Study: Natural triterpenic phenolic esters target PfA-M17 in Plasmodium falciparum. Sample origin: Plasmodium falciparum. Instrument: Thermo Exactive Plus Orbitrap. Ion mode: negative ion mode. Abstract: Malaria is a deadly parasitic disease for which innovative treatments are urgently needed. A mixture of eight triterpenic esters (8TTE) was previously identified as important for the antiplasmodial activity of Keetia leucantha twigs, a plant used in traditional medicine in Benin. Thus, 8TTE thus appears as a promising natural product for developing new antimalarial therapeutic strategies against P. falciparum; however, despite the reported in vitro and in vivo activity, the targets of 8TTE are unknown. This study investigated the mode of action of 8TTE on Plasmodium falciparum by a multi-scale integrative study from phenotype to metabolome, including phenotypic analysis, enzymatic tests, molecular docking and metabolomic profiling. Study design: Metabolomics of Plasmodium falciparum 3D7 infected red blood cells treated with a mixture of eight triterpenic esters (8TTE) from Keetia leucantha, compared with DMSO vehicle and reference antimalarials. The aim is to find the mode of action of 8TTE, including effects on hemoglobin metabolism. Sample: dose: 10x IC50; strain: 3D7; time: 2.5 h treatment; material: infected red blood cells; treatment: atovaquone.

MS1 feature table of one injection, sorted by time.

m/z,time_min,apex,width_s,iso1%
200.165,12.25,3.4e6,42,-
304.078,12.25,2.1e6,6,12
131.035,12.25,1.9e6,19,-
389.167,12.25,6.4e5,10,15
174.113,12.26,8.0e5,48,-
235.118,12.27,1.6e6,58,-
234.134,12.28,1.4e6,32,-
317.244,12.28,8.2e5,31,-
332.146,12.30,3.6e6,5,16
158.118,12.31,3.0e6,45,9
263.149,12.31,2.2e6,39,-
229.191,12.31,1.5e6,31,-
262.165,12.31,1.3e6,53,15
245.139,12.31,1.2e6,39,14
149.062,12.31,9.2e5,36,-
228.087,12.31,6.1e5,5,10
228.160,12.31,6.0e5,58,-
143.071,12.31,4.9e5,13,-
200.165,12.32,3.6e6,6,11
275.088,12.32,3.4e6,5,13
152.071,12.32,2.1e6,5,11
318.093,12.32,2.0e6,6,11
346.125,12.32,1.8e6,5,13
114.092,12.32,6.9e5,30,-
474.235,12.32,1.3e6,5,22
191.092,12.33,1.9e6,6,-
177.039,12.36,4.6e6,7,-
191.092,12.36,2.3e6,2,-
133.014,12.36,7.1e5,8,-
115.003,12.37,2.4e6,3,6
361.099,12.38,6.4e5,7,13
175.052,12.39,1.1e6,5,-
175.025,12.39,7.2e5,7,-
175.049,12.39,6.9e5,7,-
175.019,12.39,6.5e5,10,-
175.022,12.39,6.5e5,3,-
175.004,12.39,6.0e5,8,-
177.039,12.40,4.4e6,7,5
175.040,12.40,1.4e6,12,-
114.019,12.40,8.6e5,5,5
175.029,12.40,7.0e5,5,-
175.048,12.40,6.0e5,5,-
352.076,12.42,1.0e6,7,-
549.103,12.42,8.4e5,10,-
127.480,12.42,5.9e5,7,-
158.009,12.43,4.1e6,9,9
115.003,12.43,2.7e6,7,-
157.025,12.43,1.5e6,8,5
274.961,12.43,1.2e6,10,5
373.060,12.44,3.4e6,10,12
114.019,12.44,7.7e5,6,6
174.706,12.44,5.4e5,7,-
175.098,12.46,1.0e6,7,-
147.029,12.47,8.8e5,5,7
175.027,12.48,6.6e5,10,-
261.072,12.49,1.3e6,10,-
285.070,12.51,9.7e5,14,-
245.114,12.51,7.5e5,6,11
257.038,12.52,2.0e6,14,-
360.140,12.53,6.1e5,6,18
114.092,12.53,5.3e5,10,-
300.217,12.54,4.9e5,11,20
138.056,12.55,3.8e6,2,-
158.118,12.55,2.5e6,10,-
229.046,12.55,1.3e6,6,9
373.306,12.55,7.2e5,10,23
174.113,12.55,7.1e5,9,-
197.079,12.56,4.6e6,9,8
261.134,12.56,3.2e6,13,-
263.149,12.56,1.7e6,12,14
216.160,12.56,8.0e5,10,16
156.102,12.56,7.8e5,12,9
149.062,12.56,7.2e5,11,-
269.038,12.56,6.7e5,5,-
245.034,12.56,6.4e5,9,-
472.167,12.56,5.3e5,7,21
279.082,12.56,4.9e5,7,-
133.014,12.57,4.6e6,4,-
200.165,12.57,4.6e6,10,12
172.098,12.57,3.2e6,11,9
177.076,12.57,2.9e6,9,-
215.184,12.57,2.2e6,11,6
289.213,12.57,2.0e6,10,-
229.191,12.57,1.7e6,9,13
317.244,12.57,7.8e5,10,18
358.125,12.57,5.4e5,9,20
227.176,12.57,5.1e5,10,-
117.019,12.57,5.0e5,11,-
158.082,12.57,4.6e5,10,-
290.160,12.57,4.6e5,11,17
230.175,12.58,1.7e6,10,15
276.198,12.58,1.5e6,9,13
235.118,12.58,1.4e6,13,-
159.066,12.58,8.3e5,12,9
209.058,12.58,7.5e5,10,-
251.051,12.58,7.0e5,8,12
296.183,12.58,6.5e5,7,16
185.043,12.58,5.4e5,8,-
316.212,12.58,4.9e5,10,18
390.285,12.58,4.6e5,9,24
244.191,12.59,2.8e6,10,17
219.087,12.59,9.3e5,11,-
177.022,12.59,7.9e5,5,-
217.002,12.59,6.2e5,14,-
123.032,12.60,3.2e6,5,6
264.048,12.60,1.2e6,5,11
365.098,12.60,7.9e5,3,20
161.081,12.60,5.5e5,10,-
244.063,12.60,5.0e5,5,-
358.150,12.60,4.9e5,5,19
356.134,12.61,4.5e5,5,16
141.055,12.62,1.2e6,9,9
215.017,12.64,2.4e6,2,-
135.018,12.64,1.8e6,2,-
236.999,12.65,4.6e5,9,-
243.048,12.66,1.7e6,9,11
192.095,12.68,2.2e6,3,-
215.017,12.69,3.3e6,3,8
267.035,12.69,2.1e6,5,8
274.025,12.69,1.6e6,5,13
152.071,12.69,8.2e5,5,9
132.796,12.69,7.3e5,4,-
159.010,12.69,5.0e5,10,-
174.956,12.70,6.7e5,11,-
129.019,12.70,4.6e5,2,-
129.019,12.73,4.5e6,2,-
303.033,12.73,5.2e5,4,-
289.037,12.75,6.0e5,4,-
141.055,12.76,1.3e6,17,9
229.032,12.76,9.1e5,5,7
169.011,12.76,8.1e5,5,-
257.064,12.77,4.5e5,5,-
145.050,12.78,1.0e6,8,-
218.139,12.80,4.0e6,10,-
197.079,12.80,3.0e6,5,-
282.207,12.80,4.8e5,22,19
177.076,12.81,3.1e6,22,8
172.097,12.81,2.4e6,17,-
246.170,12.81,1.8e6,22,14
175.035,12.82,3.7e6,16,-
200.165,12.82,2.6e6,21,-
245.114,12.82,1.4e6,6,11
219.087,12.82,9.5e5,15,11
251.051,12.82,7.8e5,16,10
185.043,12.82,5.6e5,16,-
223.019,12.82,5.4e5,18,-
158.118,12.83,1.6e6,21,-
263.149,12.83,1.3e6,20,13
245.139,12.83,8.3e5,20,-
390.285,12.83,4.7e5,18,-
230.175,12.84,2.3e6,18,14
159.066,12.84,9.2e5,25,-
210.149,12.84,6.4e5,18,-
302.099,12.85,1.4e6,6,13
296.183,12.85,1.0e6,15,14
217.002,12.85,9.3e5,21,-
209.058,12.85,8.1e5,20,-
216.160,12.85,7.2e5,21,14
245.194,12.86,6.1e5,18,-
262.165,12.87,8.0e5,21,15
261.133,12.89,3.1e6,19,-
245.034,12.89,6.8e5,19,-
174.113,12.90,6.8e5,21,-
216.051,12.90,6.1e5,5,-
244.191,12.91,4.2e6,18,-
236.023,12.92,1.5e6,5,8
218.139,12.93,3.6e6,9,-
232.118,12.93,1.4e6,23,-
115.040,12.93,9.2e5,15,-
131.071,12.93,6.7e5,17,-
474.183,12.93,5.8e5,5,21
276.198,12.94,1.7e6,20,-
259.129,12.94,9.7e5,5,12
185.081,12.94,4.6e5,9,-
362.120,12.95,7.9e5,5,14
147.066,12.98,1.1e6,14,7
332.207,12.98,6.9e5,18,-
334.088,12.98,5.1e5,6,13
268.191,12.99,6.8e5,17,20
244.155,13.00,3.0e6,17,-
262.129,13.00,1.1e6,19,-
280.131,13.00,8.5e5,16,-
219.087,13.00,8.4e5,7,-
343.075,13.01,5.5e5,5,15
258.207,13.03,4.0e6,12,15
202.108,13.03,2.3e6,21,10
117.055,13.03,1.9e6,10,6
256.191,13.03,1.5e6,14,17
226.144,13.03,1.2e6,22,15
390.133,13.03,9.1e5,5,15
290.160,13.03,8.6e5,18,14
238.084,13.03,6.9e5,12,9
245.077,13.04,4.0e6,5,10
240.160,13.04,8.9e5,6,13
288.217,13.06,4.2e6,12,-
145.087,13.06,3.1e6,18,-
157.050,13.06,1.3e6,8,8
257.077,13.07,4.5e5,5,-
243.061,13.08,1.8e6,5,9
633.125,13.08,9.7e5,11,-
917.218,13.12,3.0e6,5,84
306.066,13.13,4.0e6,7,23
386.094,13.13,5.5e5,6,28
218.139,13.15,2.4e6,3,-
117.055,13.18,1.3e6,10,-
232.045,13.21,2.0e6,5,9
376.135,13.21,1.9e6,6,12
218.066,13.21,1.3e6,6,9
554.122,13.21,1.1e6,6,22
166.996,13.21,7.3e5,5,-
219.087,13.21,5.0e5,5,-
288.217,13.22,4.6e6,9,16
218.139,13.22,2.7e6,4,-
417.198,13.22,8.8e5,6,19
245.077,13.23,2.0e6,6,11
133.014,13.24,2.5e6,17,4
159.066,13.25,3.6e6,9,8
158.082,13.25,8.7e5,6,7
233.102,13.26,4.4e6,9,-
218.139,13.26,3.0e6,5,-
276.198,13.26,1.0e6,25,13
360.048,13.26,5.8e5,6,12
209.058,13.26,5.4e5,24,9
316.114,13.26,5.1e5,5,15
189.076,13.26,4.9e5,8,-
131.071,13.27,1.2e6,13,7
143.035,13.27,8.8e5,6,7
112.985,13.27,7.9e5,10,-
200.056,13.27,5.6e5,5,-
174.956,13.29,2.3e6,9,-
290.214,13.30,2.6e6,13,-
246.061,13.30,1.2e6,5,9
376.042,13.30,6.1e5,6,-
401.337,13.30,4.6e5,16,-
143.071,13.31,3.6e6,10,8
187.097,13.31,1.1e6,6,-
141.055,13.31,5.6e5,6,-
387.322,13.31,5.1e5,13,26
404.301,13.31,4.7e5,12,24
217.107,13.32,1.2e6,35,-
129.019,13.33,4.0e6,6,5
172.097,13.33,1.6e6,28,-
200.165,13.33,1.3e6,28,-
158.118,13.33,1.1e6,28,-
127.040,13.33,7.7e5,5,-
154.087,13.33,7.5e5,22,9
289.217,13.33,6.1e5,12,-
233.102,13.34,4.2e6,9,-
230.066,13.34,7.1e5,5,9
175.024,13.34,5.4e5,5,-
145.050,13.37,1.8e6,8,7
316.150,13.37,8.4e5,6,17
364.081,13.37,8.2e5,6,14
219.087,13.37,7.0e5,24,-
149.062,13.37,6.1e5,26,-
244.155,13.38,3.3e6,22,13
244.191,13.38,1.8e6,25,-
197.079,13.38,1.8e6,22,10
275.088,13.38,1.8e6,6,11
304.176,13.38,1.7e6,25,16
280.131,13.38,1.2e6,20,13
156.102,13.38,1.0e6,27,-
228.051,13.38,9.5e5,5,-
332.207,13.38,8.8e5,20,18
373.172,13.40,6.9e5,6,18
191.096,13.40,5.5e5,9,-
473.134,13.42,8.1e5,6,21
242.212,13.43,3.4e6,15,-
190.054,13.43,3.2e6,5,6
274.165,13.43,2.2e6,28,-
260.150,13.43,1.1e6,27,-
302.196,13.43,6.5e5,24,19
273.095,13.43,4.9e5,7,-
304.229,13.44,5.2e5,17,16
147.029,13.44,4.8e5,7,-
265.082,13.45,1.8e6,5,14
392.076,13.46,5.8e5,9,15
243.215,13.46,4.8e5,16,-
218.139,13.47,3.2e6,10,-
336.050,13.47,7.2e5,5,10
268.191,13.47,6.2e5,21,-
382.100,13.48,2.0e6,5,14
335.210,13.51,6.7e5,16,19
129.055,13.52,6.9e5,12,-
149.009,13.52,5.6e5,5,-
387.286,13.52,4.5e5,21,-
402.010,13.53,3.4e6,6,11
216.051,13.55,1.0e6,5,8
417.162,13.55,1.0e6,6,17
643.115,13.55,4.5e5,6,20
141.055,13.56,9.9e5,7,9
268.131,13.56,8.7e5,9,13
245.077,13.56,7.9e5,5,10
288.181,13.56,7.4e5,55,16
341.244,13.56,5.4e5,58,21
272.222,13.56,4.9e5,12,18
230.175,13.57,3.9e6,20,13
218.139,13.57,3.4e6,7,-
359.254,13.57,1.5e6,20,20
386.033,13.57,1.3e6,5,11
299.233,13.57,7.7e5,15,19
429.019,13.57,6.2e5,5,-
321.054,13.57,5.0e5,6,19
143.071,13.58,4.3e6,7,9
205.035,13.58,9.6e5,11,10
231.014,13.60,9.7e5,4,-
156.946,13.61,8.2e5,10,-
217.015,13.61,5.6e5,5,-
173.009,13.62,2.6e6,6,7
587.028,13.62,6.9e5,5,17
399.009,13.63,1.1e6,5,8
191.015,13.63,8.8e5,7,-
191.015,13.63,8.6e5,3,-
111.008,13.63,6.5e5,6,-
905.041,13.64,7.6e5,3,20
191.024,13.64,5.9e5,6,-
282.019,13.64,5.0e5,5,18
368.998,13.65,3.2e6,4,7
678.983,13.65,7.1e5,3,14
308.977,13.66,1.4e6,4,8
524.980,13.66,8.4e5,3,-
741.010,13.67,3.6e6,3,20
302.533,13.67,1.3e6,6,19
138.970,13.67,7.9e5,3,-
377.012,13.67,7.6e5,4,13
168.990,13.67,7.0e5,5,-
782.036,13.68,1.1e6,4,21
290.967,13.68,9.8e5,5,10
544.962,13.68,7.8e5,4,-
552.045,13.68,7.5e5,4,-
916.973,13.68,6.1e5,3,28
484.941,13.68,5.8e5,5,-
690.915,13.69,2.4e6,3,9
131.071,13.70,9.4e5,2,-
210.981,13.70,6.9e5,6,-
264.951,13.70,6.0e5,7,-
466.930,13.70,5.2e5,6,-
866.878,13.70,4.7e5,5,-
536.912,13.70,4.6e6,5,6
174.951,13.70,2.7e6,10,-
712.876,13.70,9.8e5,5,-
133.014,13.70,7.8e5,5,-
795.843,13.70,4.5e5,4,-
374.878,13.71,2.2e6,7,-
186.935,13.71,1.2e6,7,-
159.066,13.71,1.2e6,7,-
550.841,13.71,8.6e5,7,-
174.627,13.71,8.4e5,6,-
726.805,13.71,7.0e5,7,-
202.035,13.72,3.1e6,3,8
450.881,13.72,6.8e5,5,-
651.410,13.72,5.5e5,9,-
200.952,13.73,1.8e6,12,-
714.826,13.73,7.5e5,4,-
614.865,13.74,3.3e6,7,13
131.071,13.74,1.6e6,7,-
966.791,13.74,1.4e6,6,15
827.373,13.74,1.3e6,6,11
703.348,13.74,1.1e6,6,11
739.391,13.74,1.0e6,8,-
324.050,13.74,9.0e5,5,14
915.355,13.74,8.3e5,6,24
201.412,13.74,8.2e5,13,-
791.330,13.74,6.2e5,7,142
199.956,13.74,4.7e5,11,-
127.584,13.75,2.2e6,9,-
538.862,13.75,9.9e5,6,8
943.386,13.75,7.3e5,6,-
855.404,13.75,7.3e5,6,24
626.844,13.75,6.7e5,6,-
641.321,13.75,4.9e5,7,-
174.966,13.76,1.3e6,9,-
175.020,13.76,1.2e6,4,-
133.014,13.76,8.5e5,30,-
174.933,13.76,7.9e5,6,-
553.339,13.76,6.9e5,9,-
224.023,13.76,6.8e5,6,-
174.927,13.76,5.9e5,6,-
767.422,13.76,4.5e5,7,-
358.905,13.77,1.7e6,10,-
174.947,13.77,1.2e6,6,-
174.978,13.77,7.1e5,7,-
174.964,13.77,4.9e5,13,-
450.980,13.78,1.3e6,5,-
810.438,13.78,1.2e6,5,17
986.401,13.78,1.0e6,5,14
534.869,13.78,7.6e5,10,-
189.076,13.78,7.3e5,6,-
174.934,13.78,6.3e5,5,-
174.936,13.78,6.1e5,5,-
579.795,13.78,5.3e5,14,-
898.420,13.79,1.1e6,6,20
175.019,13.79,1.1e6,3,-
174.946,13.79,1.1e6,7,-
174.943,13.79,9.1e5,7,-
742.067,13.80,3.7e6,6,25
918.030,13.80,2.2e6,6,25
268.131,13.80,1.7e6,9,12
810.940,13.80,4.4e5,5,-
209.058,13.81,7.4e5,10,-
